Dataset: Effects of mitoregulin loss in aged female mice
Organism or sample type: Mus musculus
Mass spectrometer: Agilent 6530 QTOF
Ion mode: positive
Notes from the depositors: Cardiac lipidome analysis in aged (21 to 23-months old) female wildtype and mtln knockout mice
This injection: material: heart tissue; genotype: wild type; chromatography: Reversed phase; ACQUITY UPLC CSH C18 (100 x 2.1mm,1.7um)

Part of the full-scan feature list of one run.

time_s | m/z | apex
144 | 500.320 | 2.0e3
144 | 991.674 | 1.8e3
144 | 733.941 | 1.8e3
145 | 523.354 | 7.2e3
145 | 502.331 | 5.5e3
145 | 630.728 | 2.5e3
146 | 522.662 | 1.2e4
146 | 391.497 | 6.4e3
146 | 391.748 | 5.8e3
146 | 327.336 | 3.0e3
146 | 450.359 | 2.8e3
146 | 733.442 | 2.4e3
146 | 334.733 | 2.2e3
146 | 485.359 | 1.9e3
147 | 1562.954 | 5.5e3
148 | 522.998 | 3.4e3
148 | 454.295 | 2.9e3
148 | 602.371 | 2.8e3
150 | 688.518 | 3.1e3
151 | 228.232 | 2.2e4
151 | 503.324 | 3.7e3
151 | 732.544 | 2.4e3
151 | 435.277 | 6.8e3
151 | 644.493 | 3.4e3
151 | 374.304 | 2.6e3
152 | 547.271 | 3.8e3
152 | 334.310 | 2.7e3
152 | 399.269 | 1.9e3
153 | 1133.720 | 1.3e4
153 | 634.376 | 6.5e3
153 | 648.391 | 2.8e3
153 | 569.251 | 2.5e3
153 | 592.331 | 2.1e3
153 | 600.466 | 4.6e3
153 | 938.578 | 3.9e3
153 | 394.268 | 2.1e3
153 | 439.303 | 1.9e3
154 | 424.358 | 8.3e3
154 | 626.055 | 6.7e3
154 | 376.226 | 6.3e3
154 | 512.414 | 5.3e3
154 | 368.316 | 4.7e3
154 | 284.330 | 1.8e3
155 | 504.325 | 1.0e4
155 | 689.896 | 8.5e3
155 | 432.783 | 5.5e3
155 | 390.297 | 5.0e3
155 | 417.335 | 2.6e3
155 | 532.357 | 2.2e3
155 | 551.380 | 8.1e3
155 | 528.393 | 8.0e3
155 | 556.441 | 4.9e3
155 | 588.392 | 2.9e3
155 | 574.398 | 2.7e3
156 | 468.389 | 6.1e3
156 | 544.337 | 3.2e3
156 | 588.398 | 2.9e3
156 | 452.776 | 2.8e3
156 | 864.565 | 2.8e3
156 | 513.414 | 2.1e3
156 | 512.582 | 1.9e3
156 | 363.301 | 1.9e3
157 | 346.197 | 4.2e3
157 | 682.773 | 3.2e3
157 | 425.359 | 2.3e3
158 | 380.337 | 4.6e3
158 | 550.342 | 2.5e3
158 | 300.850 | 2.4e3
158 | 609.353 | 2.4e3
159 | 607.368 | 7.5e3
159 | 535.349 | 2.2e3
159 | 168.121 | 2.1e3
160 | 350.305 | 3.8e3
160 | 487.354 | 3.5e3
160 | 319.284 | 2.4e3
160 | 531.320 | 4.1e3
160 | 512.333 | 2.6e3
160 | 336.310 | 2.5e3
162 | 611.041 | 4.1e3
162 | 437.279 | 3.3e3
162 | 434.278 | 3.1e3
162 | 372.284 | 2.3e3
163 | 654.922 | 3.6e3
163 | 658.947 | 2.9e3
163 | 450.265 | 2.1e3
163 | 480.339 | 2.9e3
163 | 121.051 | 2.6e3
163 | 339.472 | 2.2e3
163 | 339.223 | 2.1e3
163 | 683.106 | 2.1e3
164 | 659.436 | 3.7e3
164 | 423.223 | 3.1e3
164 | 579.276 | 2.7e3
164 | 338.973 | 2.7e3
164 | 679.433 | 2.1e3
164 | 899.518 | 1.9e3
165 | 644.398 | 1.3e4
165 | 557.294 | 8.8e3
165 | 658.414 | 5.3e3
165 | 656.407 | 4.1e3
165 | 439.634 | 4.0e3
165 | 602.355 | 3.7e3
165 | 655.418 | 3.5e3
165 | 436.951 | 2.8e3
165 | 493.649 | 2.4e3
165 | 351.242 | 2.0e3
165 | 512.081 | 2.0e3
165 | 451.626 | 2.0e4
165 | 1352.858 | 2.7e3
165 | 630.383 | 2.4e3
166 | 540.588 | 2.0e3
167 | 412.379 | 2.4e4
167 | 550.320 | 8.8e3
167 | 739.467 | 4.0e3
167 | 620.404 | 3.9e3
167 | 540.845 | 3.3e3
167 | 720.448 | 3.1e3
167 | 510.360 | 2.3e3
167 | 412.771 | 1.9e3
168 | 441.284 | 5.9e3
168 | 492.980 | 2.7e3
169 | 661.418 | 2.2e4
169 | 702.536 | 4.3e3
169 | 720.783 | 3.4e3
169 | 124.087 | 2.7e3
169 | 1321.824 | 2.1e3
169 | 790.587 | 1.9e3
170 | 455.294 | 2.6e3
170 | 454.279 | 6.3e3
170 | 746.559 | 3.0e3
170 | 278.248 | 2.9e3
170 | 342.335 | 2.6e3
170 | 541.050 | 2.6e3
170 | 824.041 | 2.5e3
170 | 492.328 | 2.3e3
171 | 244.191 | 2.4e3
172 | 658.508 | 5.8e3
172 | 549.697 | 3.8e3
172 | 615.487 | 2.5e3
172 | 519.399 | 2.2e3
173 | 455.289 | 2.5e3
173 | 465.314 | 2.1e3
173 | 619.748 | 2.5e3
173 | 572.308 | 1.9e3
174 | 614.484 | 7.0e3
174 | 738.965 | 4.4e3
175 | 510.357 | 9.4e3
175 | 620.082 | 2.5e3
176 | 482.405 | 1.2e4
176 | 570.455 | 9.4e3
176 | 326.306 | 3.5e3
176 | 498.315 | 2.5e3
176 | 995.594 | 2.1e3
177 | 526.429 | 1.3e4
177 | 394.353 | 9.0e3
177 | 664.067 | 5.4e3
177 | 498.553 | 2.3e3
177 | 498.805 | 2.2e3
177 | 289.280 | 2.0e3
178 | 438.380 | 1.2e4
178 | 400.334 | 4.6e3
179 | 548.302 | 1.4e4
179 | 526.436 | 1.4e4
179 | 618.380 | 7.0e3
179 | 664.735 | 4.0e3
179 | 632.395 | 3.1e3
179 | 512.338 | 2.5e3
179 | 550.032 | 2.2e3
179 | 665.069 | 1.9e3
179 | 532.318 | 1.9e3
180 | 476.572 | 4.1e3
180 | 333.300 | 3.4e3
181 | 348.288 | 3.1e3
182 | 664.397 | 7.5e3
182 | 441.441 | 5.5e3
182 | 350.325 | 5.4e3
182 | 376.319 | 2.8e4
182 | 512.405 | 4.4e3
182 | 455.457 | 3.5e3
182 | 392.302 | 3.5e3
182 | 414.356 | 3.0e3
183 | 512.409 | 4.6e3
183 | 541.042 | 2.3e3
184 | 476.321 | 6.5e3
184 | 368.352 | 4.9e3
184 | 664.885 | 3.2e3
185 | 455.279 | 9.6e3
185 | 451.303 | 6.5e3
185 | 446.338 | 3.3e3
185 | 358.367 | 3.2e3
185 | 357.301 | 1.6e4
185 | 504.426 | 7.8e3
185 | 462.378 | 5.8e3
185 | 423.329 | 5.2e3
185 | 339.291 | 4.7e3
185 | 518.441 | 3.4e3
185 | 401.320 | 3.0e3
185 | 516.425 | 2.8e3
186 | 592.057 | 3.2e3
186 | 280.263 | 2.7e3
186 | 657.759 | 2.2e3
187 | 673.103 | 9.3e3
187 | 504.830 | 8.2e3
187 | 392.310 | 4.2e3
187 | 549.362 | 3.7e3
187 | 1008.146 | 3.5e3
189 | 504.578 | 7.0e3
189 | 533.311 | 2.1e3
190 | 672.435 | 1.2e4
191 | 439.425 | 1.6e4
192 | 672.769 | 1.5e4
192 | 453.441 | 1.2e4
192 | 659.406 | 4.7e3
192 | 390.277 | 4.1e3
192 | 397.377 | 1.9e3
193 | 484.359 | 3.3e3
193 | 485.361 | 1.9e3
194 | 228.196 | 9.2e3
194 | 780.977 | 4.0e3
194 | 358.362 | 3.4e3
194 | 226.180 | 3.4e3
194 | 317.144 | 2.4e3
194 | 540.845 | 2.3e3
194 | 405.778 | 2.2e3
195 | 488.410 | 2.2e3
196 | 476.820 | 2.2e3
197 | 527.476 | 1.9e3
197 | 716.357 | 8.8e3
198 | 168.121 | 1.9e3
201 | 200.164 | 1.0e4
201 | 464.409 | 7.8e3
201 | 198.149 | 4.6e3
202 | 634.420 | 1.2e4
202 | 630.380 | 6.4e3
202 | 604.365 | 1.9e4
202 | 576.332 | 7.7e3
202 | 1078.567 | 6.9e3
202 | 621.385 | 3.6e3
202 | 648.389 | 3.0e3
202 | 569.231 | 2.1e3
202 | 216.159 | 1.9e3
202 | 411.181 | 1.9e3
202 | 646.414 | 1.9e3
203 | 397.204 | 3.7e3
204 | 300.289 | 4.8e3
206 | 228.195 | 1.1e4
206 | 831.486 | 4.1e3
206 | 250.177 | 3.2e3
206 | 554.678 | 2.6e3
206 | 463.044 | 2.5e3
206 | 221.173 | 2.5e3
207 | 244.191 | 5.3e3
207 | 226.180 | 4.3e3
207 | 832.487 | 2.3e3
207 | 923.572 | 2.1e4
207 | 462.291 | 8.2e3
209 | 462.542 | 9.2e3
209 | 925.578 | 2.1e3
209 | 562.328 | 1.0e4
209 | 530.379 | 6.3e3
209 | 614.341 | 3.5e3
209 | 1047.734 | 3.1e3
210 | 104.107 | 4.3e3
210 | 1069.715 | 3.7e3
210 | 563.342 | 3.3e3
210 | 598.384 | 2.3e3
211 | 390.282 | 3.0e3
211 | 223.119 | 2.0e3
212 | 104.133 | 3.1e3
212 | 355.368 | 2.4e3
212 | 453.171 | 2.8e3
212 | 541.046 | 2.1e3
213 | 200.165 | 2.4e4
213 | 198.149 | 6.5e3
213 | 403.353 | 5.3e3
213 | 507.332 | 2.6e3
213 | 402.334 | 2.0e3
213 | 334.273 | 2.0e3
213 | 715.584 | 1.9e3
214 | 380.278 | 2.8e4
214 | 396.251 | 1.1e4
214 | 216.159 | 1.1e4
214 | 445.400 | 1.0e4
214 | 459.415 | 5.7e3
214 | 737.566 | 4.6e3
214 | 193.144 | 4.3e3
214 | 457.401 | 3.6e3
214 | 183.138 | 2.9e3
214 | 135.118 | 2.7e3
214 | 238.137 | 1.9e3
214 | 431.382 | 1.9e3
214 | 574.371 | 3.3e3
214 | 440.424 | 2.3e3
214 | 405.782 | 2.1e3
215 | 382.369 | 1.9e4
216 | 1183.712 | 1.2e4
216 | 395.246 | 7.9e3
216 | 591.854 | 2.1e3
217 | 378.334 | 2.4e3
217 | 427.303 | 1.3e4
217 | 326.305 | 4.3e3
217 | 338.341 | 2.5e3
217 | 705.770 | 2.3e3
218 | 256.263 | 7.4e3
218 | 465.337 | 7.2e3
218 | 454.325 | 2.8e3
218 | 422.348 | 2.8e3
218 | 518.393 | 2.4e3
218 | 598.389 | 2.0e3
218 | 490.377 | 1.9e3
219 | 546.434 | 2.8e4
219 | 497.288 | 2.1e4
219 | 381.300 | 1.6e4
219 | 560.452 | 1.3e4
219 | 504.388 | 1.2e4
219 | 399.310 | 8.4e3
219 | 558.436 | 7.0e3
219 | 505.384 | 3.9e3
219 | 550.382 | 3.6e3
219 | 748.956 | 3.5e3
219 | 532.418 | 3.4e3
219 | 720.449 | 3.1e3
219 | 472.972 | 2.8e3
219 | 500.310 | 2.6e3
219 | 1416.898 | 2.5e3
219 | 400.322 | 2.3e3
219 | 405.778 | 2.1e3
219 | 466.348 | 2.0e3
219 | 708.955 | 2.1e4
219 | 117.055 | 2.1e3
219 | 705.434 | 1.9e3
220 | 1112.655 | 4.4e3
220 | 540.588 | 2.0e3
221 | 1117.611 | 2.0e4
221 | 1290.629 | 1.3e4
221 | 710.405 | 7.8e3
221 | 1295.585 | 6.4e3
221 | 752.442 | 3.1e3
221 | 531.676 | 2.0e3
221 | 608.391 | 1.9e3
222 | 682.366 | 1.4e4
222 | 1360.706 | 9.9e3
222 | 675.262 | 9.5e3
222 | 736.411 | 7.6e3
222 | 1374.719 | 5.7e3
222 | 548.309 | 3.3e3
222 | 696.382 | 2.6e3
222 | 643.314 | 2.4e3
222 | 681.344 | 2.3e3
222 | 668.347 | 2.0e3
223 | 476.571 | 3.9e3
223 | 953.445 | 2.0e3
223 | 939.427 | 1.9e3
224 | 1001.559 | 4.5e3
224 | 505.332 | 2.3e3
225 | 365.266 | 2.8e4
225 | 283.263 | 2.6e4
225 | 343.284 | 1.3e4
225 | 803.008 | 1.2e4
225 | 818.525 | 9.8e3
225 | 535.675 | 8.1e3
225 | 635.093 | 6.0e3
225 | 265.251 | 3.4e3
225 | 410.019 | 2.8e3
225 | 349.291 | 2.2e3
225 | 532.007 | 1.9e3
225 | 536.673 | 1.9e3
225 | 487.331 | 1.9e3
225 | 534.355 | 1.8e3
226 | 546.019 | 1.2e4
226 | 546.687 | 1.1e4
226 | 674.461 | 4.6e3
226 | 679.418 | 3.7e3
226 | 410.268 | 3.1e3
226 | 682.428 | 2.5e3
226 | 555.040 | 2.3e3
226 | 619.747 | 2.1e3
226 | 223.117 | 2.0e3
226 | 695.392 | 1.8e3
227 | 222.112 | 7.1e3
227 | 500.274 | 6.6e3
227 | 476.070 | 5.6e3
227 | 501.274 | 4.3e3
227 | 217.104 | 3.4e3
227 | 999.535 | 3.0e3
227 | 409.766 | 2.7e3
227 | 1089.618 | 2.0e3
227 | 431.336 | 1.4e4
227 | 469.294 | 1.0e4
227 | 413.327 | 1.0e4
227 | 437.345 | 5.1e3
227 | 588.376 | 2.9e3
227 | 867.547 | 2.8e3
227 | 583.126 | 2.3e3
227 | 569.096 | 1.8e3
228 | 405.277 | 4.0e3
228 | 399.392 | 3.4e3
228 | 806.646 | 3.3e3
228 | 758.460 | 3.0e3
228 | 569.352 | 2.5e3
